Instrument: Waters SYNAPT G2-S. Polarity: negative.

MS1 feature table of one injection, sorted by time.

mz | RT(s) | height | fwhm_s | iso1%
612.804 | 99 | 2.2e2 | 8 | -
728.847 | 99 | 2.2e2 | 11 | -
580.775 | 99 | 2.2e2 | 21 | -
508.839 | 99 | 1.5e2 | 6 | -
340.868 | 101 | 5.2e2 | 38 | -
134.866 | 101 | 3.1e2 | 18 | -
408.859 | 101 | 3.0e2 | 17 | -
582.779 | 101 | 2.7e2 | 11 | -
246.920 | 101 | 2.5e2 | 8 | -
468.853 | 101 | 2.3e2 | 19 | -
640.771 | 101 | 1.6e2 | 13 | -
602.828 | 102 | 8.1e2 | 30 | -
528.858 | 102 | 4.6e2 | 31 | -
510.879 | 102 | 3.4e2 | 23 | -
245.879 | 102 | 3.3e2 | 10 | -
341.866 | 102 | 2.9e2 | 13 | -
276.948 | 102 | 2.8e2 | 18 | -
526.873 | 102 | 2.8e2 | 7 | -
488.892 | 102 | 2.7e2 | 34 | -
559.789 | 102 | 2.2e2 | 13 | -
496.887 | 102 | 2.0e2 | 12 | -
744.767 | 102 | 2.0e2 | 9 | -
686.813 | 102 | 2.0e2 | 16 | -
724.867 | 103 | 3.0e2 | 11 | -
214.912 | 103 | 3.0e2 | 17 | -
176.953 | 103 | 1.4e2 | 8 | -
452.862 | 104 | 2.5e2 | 8 | -
186.939 | 104 | 2.5e2 | 11 | -
329.872 | 104 | 2.4e2 | 36 | -
716.813 | 104 | 1.9e2 | 10 | -
576.862 | 105 | 3.9e2 | 53 | -
384.876 | 105 | 3.6e2 | 9 | -
216.944 | 105 | 3.2e2 | 16 | -
262.891 | 105 | 3.0e2 | 48 | -
702.790 | 105 | 2.9e2 | 14 | -
596.850 | 105 | 2.8e2 | 6 | -
535.841 | 105 | 2.1e2 | 24 | -
243.947 | 105 | 2.0e2 | 15 | -
566.808 | 106 | 4.8e2 | 6 | -
170.943 | 106 | 4.4e2 | 6 | -
408.854 | 106 | 3.8e2 | 33 | -
596.806 | 106 | 3.2e2 | 24 | -
192.929 | 106 | 3.0e2 | 6 | -
524.811 | 106 | 2.3e2 | 15 | -
184.951 | 106 | 2.3e2 | 4 | -
385.190 | 106 | 1.8e2 | 20 | -
421.807 | 106 | 1.8e2 | 6 | -
250.965 | 106 | 1.8e2 | 6 | -
279.855 | 107 | 3.6e2 | 11 | -
161.894 | 107 | 2.0e2 | 7 | -
210.949 | 107 | 1.9e2 | 11 | -
379.921 | 108 | 3.8e2 | 8 | -
158.979 | 108 | 3.5e2 | 34 | -
718.855 | 108 | 3.0e2 | 19 | -
308.894 | 108 | 2.9e2 | 7 | -
181.976 | 108 | 2.7e2 | 7 | -
396.891 | 108 | 2.4e2 | 37 | -
738.804 | 108 | 2.4e2 | 4 | -
246.883 | 108 | 2.3e2 | 15 | -
410.854 | 108 | 2.1e2 | 7 | -
166.924 | 109 | 2.7e2 | 16 | -
162.956 | 109 | 2.4e2 | 8 | -
468.856 | 109 | 2.0e2 | 10 | -
261.846 | 109 | 1.9e2 | 15 | -
232.926 | 110 | 3.9e2 | 15 | -
365.888 | 110 | 3.2e2 | 8 | -
534.874 | 110 | 3.2e2 | 12 | -
648.765 | 110 | 2.8e2 | 20 | -
195.914 | 112 | 3.7e2 | 32 | -
499.822 | 112 | 3.1e2 | 18 | -
151.916 | 112 | 2.5e2 | 13 | -
241.884 | 112 | 2.0e2 | 13 | -
498.825 | 113 | 5.7e2 | 16 | -
332.878 | 113 | 4.7e2 | 18 | -
526.864 | 113 | 4.6e2 | 4 | -
376.880 | 113 | 4.4e2 | 18 | -
195.905 | 113 | 3.2e2 | 14 | -
114.990 | 113 | 2.7e2 | 24 | -
358.936 | 113 | 2.2e2 | 11 | -
134.866 | 113 | 2.2e2 | 6 | -
854.722 | 113 | 1.9e2 | 7 | -
421.809 | 114 | 3.7e2 | 88 | -
582.778 | 114 | 2.9e2 | 4 | -
489.803 | 114 | 2.9e2 | 20 | -
556.824 | 114 | 2.7e2 | 9 | -
462.877 | 114 | 2.3e2 | 24 | -
610.809 | 114 | 1.8e2 | 15 | -
238.870 | 115 | 4.1e2 | 39 | -
376.886 | 115 | 4.1e2 | 8 | -
274.884 | 115 | 3.8e2 | 35 | -
716.749 | 115 | 3.7e2 | 12 | -
536.837 | 115 | 3.6e2 | 23 | -
376.904 | 115 | 3.0e2 | 43 | -
331.881 | 115 | 2.4e2 | 27 | -
250.964 | 115 | 2.3e2 | 8 | -
792.856 | 115 | 1.9e2 | 10 | -
626.775 | 115 | 1.9e2 | 9 | -
896.698 | 115 | 1.8e2 | 9 | -
612.812 | 115 | 1.8e2 | 8 | -
670.815 | 116 | 4.1e2 | 41 | -
316.876 | 116 | 3.0e2 | 9 | -
89.025 | 116 | 2.8e2 | 19 | -
570.882 | 116 | 2.6e2 | 7 | -
317.879 | 116 | 2.2e2 | 24 | -
467.854 | 116 | 2.2e2 | 8 | -
500.822 | 116 | 2.1e2 | 20 | -
521.909 | 116 | 2.1e2 | 11 | -
322.904 | 117 | 6.6e2 | 18 | -
754.755 | 117 | 3.0e2 | 17 | -
431.837 | 117 | 2.5e2 | 28 | -
210.905 | 117 | 2.0e2 | 7 | -
488.836 | 117 | 1.5e2 | 9 | -
524.848 | 117 | 1.5e2 | 4 | -
422.812 | 118 | 3.8e2 | 15 | -
160.922 | 118 | 3.6e2 | 36 | -
180.913 | 118 | 2.8e2 | 21 | -
281.249 | 118 | 2.5e2 | 25 | -
732.791 | 118 | 2.3e2 | 6 | -
580.838 | 119 | 5.8e2 | 12 | -
256.910 | 119 | 3.8e2 | 13 | -
308.890 | 119 | 3.7e2 | 10 | -
388.838 | 119 | 3.0e2 | 11 | -
228.889 | 119 | 2.7e2 | 13 | -
602.861 | 119 | 2.7e2 | 40 | -
536.883 | 119 | 2.3e2 | 12 | -
86.977 | 120 | 2.4e2 | 12 | -
544.825 | 121 | 3.5e2 | 21 | -
560.796 | 121 | 3.1e2 | 20 | -
243.947 | 121 | 2.9e2 | 26 | -
342.871 | 121 | 2.5e2 | 15 | -
230.882 | 121 | 2.2e2 | 9 | -
610.793 | 121 | 1.9e2 | 10 | -
860.740 | 121 | 1.9e2 | 12 | -
512.881 | 121 | 1.6e2 | 9 | -
254.927 | 123 | 4.5e2 | 20 | -
436.877 | 123 | 3.3e2 | 24 | -
372.901 | 123 | 3.3e2 | 38 | -
459.194 | 123 | 3.2e2 | 35 | -
328.903 | 123 | 3.1e2 | 9 | -
595.166 | 123 | 2.3e2 | 10 | -
468.848 | 123 | 2.1e2 | 13 | -
722.776 | 123 | 1.6e2 | 7 | -
428.895 | 124 | 4.1e2 | 9 | -
732.779 | 124 | 2.2e2 | 8 | -
624.841 | 124 | 1.8e2 | 11 | -
456.862 | 124 | 1.7e2 | 9 | -
303.846 | 125 | 3.8e2 | 20 | -
702.779 | 125 | 3.1e2 | 21 | -
738.802 | 125 | 3.1e2 | 8 | -
570.891 | 125 | 2.7e2 | 19 | -
234.872 | 125 | 2.7e2 | 7 | -
340.874 | 125 | 2.6e2 | 16 | -
273.882 | 125 | 2.5e2 | 9 | -
478.846 | 125 | 2.2e2 | 14 | -
320.925 | 125 | 2.0e2 | 9 | -
502.901 | 126 | 4.7e2 | 4 | -
195.907 | 126 | 3.7e2 | 15 | -
497.815 | 126 | 3.5e2 | 14 | -
792.762 | 126 | 3.3e2 | 19 | -
308.896 | 126 | 2.8e2 | 12 | -
520.857 | 126 | 2.6e2 | 15 | -
598.846 | 126 | 2.6e2 | 15 | -
744.812 | 126 | 2.0e2 | 13 | -
388.911 | 127 | 4.9e2 | 15 | -
262.854 | 127 | 3.0e2 | 15 | -
286.843 | 127 | 2.9e2 | 31 | -
519.870 | 127 | 2.7e2 | 24 | -
634.793 | 127 | 2.5e2 | 7 | -
232.914 | 127 | 2.5e2 | 7 | -
324.898 | 127 | 2.4e2 | 19 | -
644.848 | 127 | 1.9e2 | 8 | -
300.903 | 128 | 4.7e2 | 14 | -
317.881 | 128 | 2.9e2 | 14 | -
196.906 | 128 | 2.6e2 | 8 | -
582.777 | 128 | 2.6e2 | 7 | -
589.901 | 128 | 2.4e2 | 13 | -
786.843 | 128 | 2.3e2 | 6 | -
161.894 | 128 | 2.1e2 | 6 | -
524.814 | 128 | 1.7e2 | 9 | -
303.848 | 129 | 3.8e2 | 9 | -
558.789 | 129 | 3.0e2 | 19 | -
686.801 | 129 | 2.5e2 | 7 | -
162.956 | 129 | 2.4e2 | 8 | -
246.921 | 129 | 2.3e2 | 7 | -
580.772 | 129 | 2.0e2 | 13 | -
182.953 | 129 | 1.9e2 | 12 | -
290.892 | 130 | 4.9e2 | 17 | -
784.733 | 130 | 2.7e2 | 19 | -
754.798 | 130 | 2.6e2 | 18 | -
181.977 | 130 | 1.9e2 | 16 | -
245.878 | 130 | 1.9e2 | 26 | -
654.846 | 131 | 5.5e2 | 10 | -
434.916 | 131 | 5.3e2 | 24 | -
358.936 | 131 | 2.2e2 | 9 | -
521.911 | 131 | 1.9e2 | 8 | -
760.812 | 131 | 1.9e2 | 10 | -
650.866 | 132 | 5.3e2 | 52 | -
262.927 | 132 | 4.2e2 | 12 | -
528.826 | 132 | 4.0e2 | 33 | -
89.024 | 132 | 2.5e2 | 14 | -
